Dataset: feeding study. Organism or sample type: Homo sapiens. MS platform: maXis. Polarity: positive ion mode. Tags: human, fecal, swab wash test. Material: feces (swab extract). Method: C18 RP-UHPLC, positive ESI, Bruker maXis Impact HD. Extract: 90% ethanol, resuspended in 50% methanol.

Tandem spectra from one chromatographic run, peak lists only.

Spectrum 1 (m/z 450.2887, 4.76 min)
- High, >30%: 430.3231, 450.2859
- Mid, 5-30%: 110.0694, 128.0677, 156.0740, 180.0990, 209.0762, 267.1162, 283.1652, 317.1527, 404.2822, 405.2906, 406.3017, 429.3101, 431.3278
- Low, <5%: 95.0576, 107.0850, 123.0395, 123.0758, 124.0739, 140.1058, 161.1302, 221.0609, 223.0725, 245.0631, 251.1223, 255.2023, 263.1202, 265.1019, 273.2171, 281.1293, 284.1678, 293.2076, 343.1401, 432.3274, 448.2011

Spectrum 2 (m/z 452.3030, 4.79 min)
- High, >30%: 110.0698, 156.0739, 452.3041
- Mid, 5-30%: 180.0984, 283.1649, 317.1502, 406.3004, 407.3007, 450.2871
- Low, <5%: 93.0425, 95.0588, 111.0709, 112.0841, 121.0984, 123.0383, 157.0754, 166.0851, 209.0734, 222.1601, 235.0746, 237.1057, 247.0751, 251.1230, 265.0984, 267.1124, 268.1616, 284.1705, 301.1463, 318.1518, 319.1544, 343.1586, 388.2907, 404.2855, 408.3108, 431.3275, 449.2757

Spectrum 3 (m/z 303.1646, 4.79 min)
- High, >30%: 124.0727, 180.0979
- Mid, 5-30%: 93.0675, 95.0474, 95.0826, 96.0807, 97.0634, 109.0656, 119.0845, 120.0765, 125.0598, 137.0933, 138.0901, 139.0042, 145.0988, 181.1012, 245.1090, 301.1512
- Low, <5%: 85.0271, 121.0892, 122.0674, 123.0791, 127.0729, 135.0808, 144.0900, 149.0551, 153.0188, 162.0876, 164.0692, 169.0806, 171.0265, 173.0459, 175.0239, 203.0869, 213.0992, 223.0704

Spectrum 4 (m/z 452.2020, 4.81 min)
- High, >30%: 215.1028, 267.1687, 285.1797, 317.1500
- Mid, 5-30%: 110.0692, 120.0094, 122.0240, 156.0745, 173.0567, 191.1025, 197.0926, 203.1020, 205.1179, 216.1054, 221.0591, 225.1237, 229.1183, 235.0745, 243.1331, 244.1370, 247.0738, 268.1730, 275.1064, 286.1833, 303.1886, 313.1742, 318.1538, 331.1837, 406.2977, 431.3282
- Low, <5%: 217.1178, 223.0742, 245.1494, 284.1703, 287.1898, 406.1982

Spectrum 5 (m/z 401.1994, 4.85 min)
- High, >30%: 123.0396, 137.0668, 157.0143, 166.0835, 167.0917, 180.0977, 246.1246, 259.1095, 268.1329, 270.1054, 273.1333, 277.1377, 388.1907
- Mid, 5-30%: 97.0651, 99.0514, 107.0819, 108.0766, 123.0777, 124.0737, 125.0679, 163.0714, 179.0645, 183.0612, 193.0788, 207.0965, 213.1069, 227.1225, 255.1160, 265.1416, 274.1029, 301.1503, 315.1562, 343.1643, 384.1710, 385.1747, 389.1981

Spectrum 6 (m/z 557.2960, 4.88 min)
- High, >30%: 89.0580, 133.0841, 557.2988
- Mid, 5-30%: 102.0663, 123.0380, 124.0762, 125.0581, 137.0540, 139.0035, 144.0733, 166.0844, 177.1093, 180.1004, 181.0796, 195.0947, 197.0730, 207.0917, 209.0750, 221.1322, 223.0908, 251.0824, 251.1205, 253.1037, 255.1142, 261.1039, 267.1180, 281.1310, 283.1108, 295.1445, 301.1506, 307.1438, 309.1693, 311.1400, 325.1537, 555.2929, 555.6272

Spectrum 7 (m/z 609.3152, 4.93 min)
- High, >30%: 180.0980, 303.1638
- Mid, 5-30%: 124.0732, 181.1016, 304.1668, 484.2342
- Low, <5%: 164.0661, 182.0766, 301.1504, 317.1433, 485.2396

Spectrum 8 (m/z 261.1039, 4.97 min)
- High, >30%: 261.1028
- Mid, 5-30%: 95.0835, 105.0315, 105.0667, 109.0630, 123.0790, 137.0924, 139.0029, 149.0088, 163.0290, 193.0515, 259.1067
- Low, <5%: 112.9912, 119.0843, 147.1115, 186.1336

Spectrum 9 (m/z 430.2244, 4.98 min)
- High, >30%: 210.1231
- Mid, 5-30%: 169.0819, 211.1246, 236.1010, 261.1036, 262.1051, 273.1519, 299.1325
- Low, <5%: 84.0783, 105.0302, 109.1011, 123.0396, 123.0767, 135.1132, 137.0530, 144.0764, 149.0874, 157.0126, 157.0955, 167.0674, 179.1000, 180.1004, 181.0824, 193.0788, 197.0779, 223.0869, 225.0699, 228.1441, 244.1328, 253.1911, 255.1196, 267.1113, 303.1273, 304.1377, 313.0829, 428.2998

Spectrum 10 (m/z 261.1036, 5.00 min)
- High, >30%: 261.1037
- Mid, 5-30%: 97.0615, 101.0590, 111.0447, 111.0788, 123.0768, 157.0122, 259.1094
- Low, <5%: 85.9578, 124.0754, 177.1252, 179.0002

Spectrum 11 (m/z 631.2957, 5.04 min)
- High, >30%: 202.0767, 329.1407
- Mid, 5-30%: 97.0641, 123.0382, 132.0386, 137.0559, 166.0822, 179.1018, 180.0983, 197.0739, 204.0604, 205.0662, 207.0938, 209.0742, 223.0860, 255.1123, 261.1062, 267.1123, 281.1282, 283.1107, 301.1445, 309.1172, 309.1597, 311.1393, 313.1514, 325.1470, 326.1516, 330.1408, 345.1477, 387.1810, 393.1853, 395.1576, 397.1764, 411.2119, 629.3223, 631.2962

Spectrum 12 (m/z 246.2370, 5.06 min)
- High, >30%: 246.2369
- Mid, 5-30%: 67.0530, 81.0687, 85.0245, 88.0726, 93.0668, 105.0390, 106.0828, 109.0614, 111.0787, 123.0778, 124.0822, 144.0985, 145.0960, 160.9861, 180.1707, 228.2278
- Low, <5%: 163.1442

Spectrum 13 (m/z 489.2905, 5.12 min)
- High, >30%: 85.0278, 123.0387, 209.0756, 261.1049, 309.2009, 489.2897
- Mid, 5-30%: 95.0457, 97.0622, 107.0838, 130.0855, 133.1013, 137.0552, 137.0932, 139.0040, 144.0976, 149.0914, 153.0195, 159.1124, 162.1122, 173.0755, 179.0625, 180.0976, 181.0797, 197.0749, 207.1697, 249.1073, 251.1228, 255.1107, 259.0881, 262.1082, 267.1136, 297.1316, 301.1488, 310.2039, 329.1565, 357.1487

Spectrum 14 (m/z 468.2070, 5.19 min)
- High, >30%: 299.1344, 343.1275, 406.1715, 408.1855, 466.1964, 468.2071
- Mid, 5-30%: 123.0399, 137.0543, 159.1150, 173.1314, 193.0816, 203.1075, 207.0979, 209.0761, 223.0885, 227.1144, 237.1080, 253.1395, 261.1066, 271.1071, 272.1116, 281.1286, 285.1209, 287.1332, 297.1257, 309.2538, 311.1436, 323.1397, 331.1242, 344.1267, 355.2561, 390.1771, 391.1649, 392.1633, 409.1876, 410.1935

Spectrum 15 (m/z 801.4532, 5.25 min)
- High, >30%: 180.1016, 303.1704, 387.2161, 511.2891, 512.2928
- Mid, 5-30%: 123.0412, 148.1110, 209.1279, 291.1708, 304.1729, 374.2065, 386.2069, 388.2195, 499.2876, 500.2917, 513.2984, 676.3737, 677.3732
- Low, <5%: 97.0649, 165.1392, 177.0916, 181.0841, 181.1055, 197.0789, 209.0793, 237.1099, 283.1123, 325.1577, 375.2080, 415.1911, 425.2093, 443.2184, 457.2084, 459.2222, 497.2352, 799.3600

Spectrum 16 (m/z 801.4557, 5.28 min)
- High, >30%: 180.1020, 303.1707, 387.2183, 511.2927, 512.2963
- Mid, 5-30%: 115.0761, 123.0416, 137.0575, 148.1128, 181.0866, 193.1229, 197.0802, 209.0806, 209.1283, 223.0961, 237.1061, 251.1261, 267.1227, 271.1184, 291.1729, 304.1738, 329.1535, 357.1548, 369.1939, 374.2105, 375.2077, 385.1914, 388.2158, 427.2320, 443.2260, 459.2218, 499.2930, 500.2955, 676.3729, 677.3768, 799.4197

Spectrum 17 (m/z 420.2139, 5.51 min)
- High, >30%: 295.1342
- Mid, 5-30%: 130.0611, 166.0810, 180.0958, 296.1375
- Low, <5%: 131.0628, 164.0652, 167.0854, 277.1242, 280.1131, 297.1389

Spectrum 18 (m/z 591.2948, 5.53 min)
- High, >30%: 343.1537
- Mid, 5-30%: 89.0566, 123.0373, 124.0754, 133.0818, 137.0548, 144.0714, 166.0847, 174.0682, 177.1060, 180.0955, 181.0797, 197.0735, 211.0878, 232.1222, 255.1114, 257.1564, 277.0898, 297.1486, 301.1454, 303.1591, 309.1553, 344.1571, 345.1314, 464.2012, 465.2080, 466.2249, 467.2209, 589.2758, 591.2947
- Low, <5%: 87.0401, 131.0627, 195.0905, 233.0602, 251.0766, 341.1486

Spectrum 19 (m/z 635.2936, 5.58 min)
- High, >30%: 345.1375
- Mid, 5-30%: 89.0581, 124.0767, 133.0830, 144.0739, 177.1078, 180.0973, 181.0785, 197.0728, 271.1089, 301.1452, 303.1616, 346.1384, 434.1967, 494.2167, 495.2226, 510.2162
- Low, <5%: 102.0639, 123.0390, 123.0776, 131.0676, 146.0890, 209.0735, 221.1126, 237.1029, 239.1183, 251.1213, 253.1368, 255.1137, 323.1396, 327.1338, 347.1350, 431.1686, 435.1952, 511.2152, 633.3332

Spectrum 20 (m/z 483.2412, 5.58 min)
- High, >30%: 162.1088
- Mid, 5-30%: 97.0635, 121.0587, 123.0384, 123.0763, 123.1163, 131.0828, 137.0587, 139.0717, 161.0900, 163.1110, 165.0479, 165.0877, 173.0781, 179.0996, 181.0778, 191.1004, 193.0753, 197.0726, 209.0764, 221.1111, 223.0885, 225.1069, 235.1256, 237.1010, 239.0827, 249.1046, 251.1179, 267.1120, 269.1277, 277.1328, 293.1320, 295.1458, 324.1475, 424.1654, 483.2408

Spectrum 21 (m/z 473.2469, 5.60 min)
- High, >30%: 357.2712
- Mid, 5-30%: 135.1142, 147.1132, 149.1293, 161.1289, 163.1446, 175.1443, 195.1338, 247.1641, 275.1948, 358.2750
- Low, <5%: 95.0844, 99.0424, 107.0836, 109.0981, 121.0976, 133.0987, 176.1476, 177.1243, 181.1188, 189.1598, 193.1183, 201.1596, 207.1335, 209.1488, 215.1747, 221.1485, 229.1909, 235.1646, 243.2058, 257.2205, 261.1788, 276.1978, 289.2102, 339.2621, 359.2794

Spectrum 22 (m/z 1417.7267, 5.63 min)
- High, >30%: 357.2715
- Mid, 5-30%: 358.2741, 375.2819, 767.5632
- Low, <5%: 339.2597, 359.2786, 376.2875, 473.2468, 749.5556, 768.5671, 785.5787, 847.5212, 848.5225, 865.5298, 866.5356

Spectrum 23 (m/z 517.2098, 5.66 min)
- High, >30%: 142.9353
- Mid, 5-30%: 81.0688, 97.0645, 99.0415, 109.0628, 123.0393, 123.0772, 137.0533, 144.9311, 153.0889, 173.0765, 175.1439, 179.1030, 181.0780, 183.0561, 193.0787, 197.0729, 201.1588, 209.0716, 211.0900, 213.0383, 221.1060, 237.1033, 251.1193, 255.1135, 267.1177, 271.1141, 281.1292, 311.1350, 325.1573, 327.1565, 397.2640, 419.2436, 420.2531, 437.2534, 517.2058

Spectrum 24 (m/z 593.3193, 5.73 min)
- High, >30%: 180.0975, 303.1629
- Mid, 5-30%: 124.0721, 181.1011, 304.1661, 343.1565, 344.1635, 468.2386
- Low, <5%: 345.1663, 469.2424

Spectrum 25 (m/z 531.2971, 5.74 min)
- High, >30%: 85.0266, 309.1977, 531.2963
- Mid, 5-30%: 81.0680, 97.0633, 109.0981, 123.0391, 123.0759, 130.0463, 130.0828, 137.0518, 144.0987, 179.0677, 181.0798, 189.1600, 195.0939, 197.0762, 207.1694, 209.0739, 223.1452, 237.1023, 251.1169, 255.1163, 267.1161, 286.1764, 310.2024, 343.1553, 384.2143, 529.3317
- Low, <5%: 121.0989, 123.1134, 149.0562, 153.0491, 165.1573, 199.1447, 253.1345

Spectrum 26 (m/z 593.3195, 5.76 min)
- High, >30%: 180.0975, 303.1629
- Mid, 5-30%: 124.0724, 181.1009, 304.1663, 343.1573, 344.1638, 468.2379
- Low, <5%: 469.2417

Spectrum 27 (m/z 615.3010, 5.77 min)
- High, >30%: 202.0782, 313.1451, 325.1451, 615.3009
- Mid, 5-30%: 123.0395, 146.0540, 203.0816, 295.1458, 314.1483, 326.1470, 367.1532, 490.2191
- Low, <5%: 97.0640, 123.0766, 139.0034, 180.0978, 181.0795, 188.0635, 190.0784, 195.0929, 197.0728, 209.0750, 211.0893, 223.0873, 269.1302, 281.1544, 297.1255, 303.1618, 309.1228, 311.1380, 353.1835, 366.1487, 369.1420, 369.1803, 491.2225, 613.2971

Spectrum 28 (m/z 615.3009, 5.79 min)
- High, >30%: 202.0797, 313.1445, 325.1448, 615.3010
- Mid, 5-30%: 146.0546, 180.0976, 203.0829, 314.1478, 326.1468, 490.2192
- Low, <5%: 123.0382, 181.0799, 190.0774, 209.0743, 237.1051, 281.1546, 303.1635, 367.1585, 491.2239

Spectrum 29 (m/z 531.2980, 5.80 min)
- High, >30%: 180.0971, 309.2000, 343.1563, 531.2961
- Mid, 5-30%: 85.0272, 123.0378, 123.0770, 124.0724, 137.0549, 139.0032, 139.0770, 144.0992, 166.0820, 179.0637, 195.0972, 197.0743, 209.0746, 211.0858, 237.1052, 251.1202, 255.1134, 267.1142, 269.1275, 281.1324, 293.1305, 295.1076, 295.1428, 303.1606, 310.2032, 325.1552, 329.1466, 344.1654, 347.1190, 468.2510, 520.2343, 529.2952

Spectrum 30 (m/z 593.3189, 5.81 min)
- High, >30%: 180.0975, 303.1630
- Mid, 5-30%: 124.0727, 181.1008, 304.1661, 343.1574, 344.1642, 468.2380
- Low, <5%: 345.1684, 469.2411

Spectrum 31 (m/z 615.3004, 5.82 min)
- High, >30%: 202.0790, 313.1447, 325.1442, 615.3000
- Mid, 5-30%: 146.0541, 180.0975, 203.0824, 303.1622, 314.1482, 326.1477, 490.2201
- Low, <5%: 190.0793, 281.1555, 315.1507, 329.1095, 347.1202, 365.1296, 366.1446, 367.1549, 491.2218

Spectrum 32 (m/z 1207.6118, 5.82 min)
- High, >30%: 615.2998, 616.3036
- Mid, 5-30%: 313.1455, 325.1455, 617.3017
- Low, <5%: 314.1468, 490.2186

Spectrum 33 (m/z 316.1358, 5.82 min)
- High, >30%: 180.0976, 204.0285
- Mid, 5-30%: 120.0776, 124.0726, 138.0886, 178.0506, 181.1026, 222.0381, 240.0491, 258.0587
- Low, <5%: 96.0780, 97.0621, 121.0860, 123.0768, 136.1097, 160.0385, 162.0172, 162.0873, 166.0841, 180.0281, 196.0569, 205.0312, 206.0450, 214.0724, 223.0408, 224.0575, 228.0517, 236.0549, 242.0609

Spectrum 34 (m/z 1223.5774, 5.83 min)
- High, >30%: 631.2657, 632.2695, 1223.5754
- Mid, 5-30%: 508.1998, 615.2991, 617.2759, 633.2700, 637.2809
- Low, <5%: 303.1625, 347.1193, 365.1303, 452.1740, 509.2034

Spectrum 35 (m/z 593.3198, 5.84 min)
- High, >30%: 180.0977, 303.1632
- Mid, 5-30%: 124.0726, 181.1009, 304.1664, 343.1578, 344.1643, 468.2386
- Low, <5%: 469.2412

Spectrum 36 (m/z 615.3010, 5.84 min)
- High, >30%: 202.0790, 313.1451, 325.1445, 615.3019
- Mid, 5-30%: 146.0538, 180.0974, 203.0825, 314.1476, 326.1482, 490.2210
- Low, <5%: 190.0803, 281.1566, 303.1649, 347.1172, 365.1316, 367.1547, 491.2237

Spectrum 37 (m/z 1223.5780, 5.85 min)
- High, >30%: 631.2670, 632.2697, 1223.5765
- Mid, 5-30%: 171.0332, 195.0962, 209.0698, 255.1160, 283.1170, 339.1382, 431.1812, 508.1952, 615.2983, 617.2831, 629.2457, 633.2715, 637.2845, 638.2806
- Low, <5%: 137.0509, 142.9341, 153.0877, 179.0638, 237.1060, 303.1652, 452.1608, 468.2402, 747.3660, 782.3084

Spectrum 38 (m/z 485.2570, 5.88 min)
- High, >30%: 162.1094
- Mid, 5-30%: 97.0633, 101.0586, 121.0598, 123.0375, 123.0768, 125.0567, 137.0536, 137.0912, 149.0921, 157.0139, 163.1122, 165.0856, 179.0634, 179.0998, 180.0976, 181.0770, 195.0956, 197.0728, 209.0732, 221.1067, 235.1233, 237.1063, 251.0795, 251.1189, 253.0958, 255.1172, 267.1134, 279.1478, 295.1082, 295.1451, 358.1557, 426.1848, 427.1855, 483.3051, 485.2565

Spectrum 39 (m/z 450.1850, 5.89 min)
- High, >30%: 240.0280, 266.0422, 280.0577, 290.1136, 292.0573, 336.1185, 362.1340, 408.1390
- Mid, 5-30%: 123.0391, 123.0795, 194.1122, 196.0382, 220.0360, 267.0457, 268.0400, 272.1026, 273.0891, 281.0605, 291.1187, 292.0935, 293.0642, 293.0941, 316.1316, 317.1371, 318.1089, 337.1206, 344.1211, 361.1271, 363.1378, 372.1156, 388.1844, 409.1393
- Low, <5%: 194.0224, 237.1055, 345.1252, 390.1311

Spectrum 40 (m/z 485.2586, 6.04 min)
- High, >30%: 162.1090
- Mid, 5-30%: 95.0843, 111.0780, 121.0612, 123.0396, 123.0781, 137.0542, 152.0649, 163.1111, 195.0924, 197.0735, 209.0734, 223.0890, 237.1030, 253.1394, 255.1165, 289.1486, 295.1497, 324.1541, 426.1861, 483.2454
- Low, <5%: 103.0357, 135.1139, 137.0919, 153.0856, 163.0702, 181.0826, 193.0787, 194.0828, 238.1095, 267.1107, 279.1143, 281.1302, 283.1091, 325.1553, 353.1801
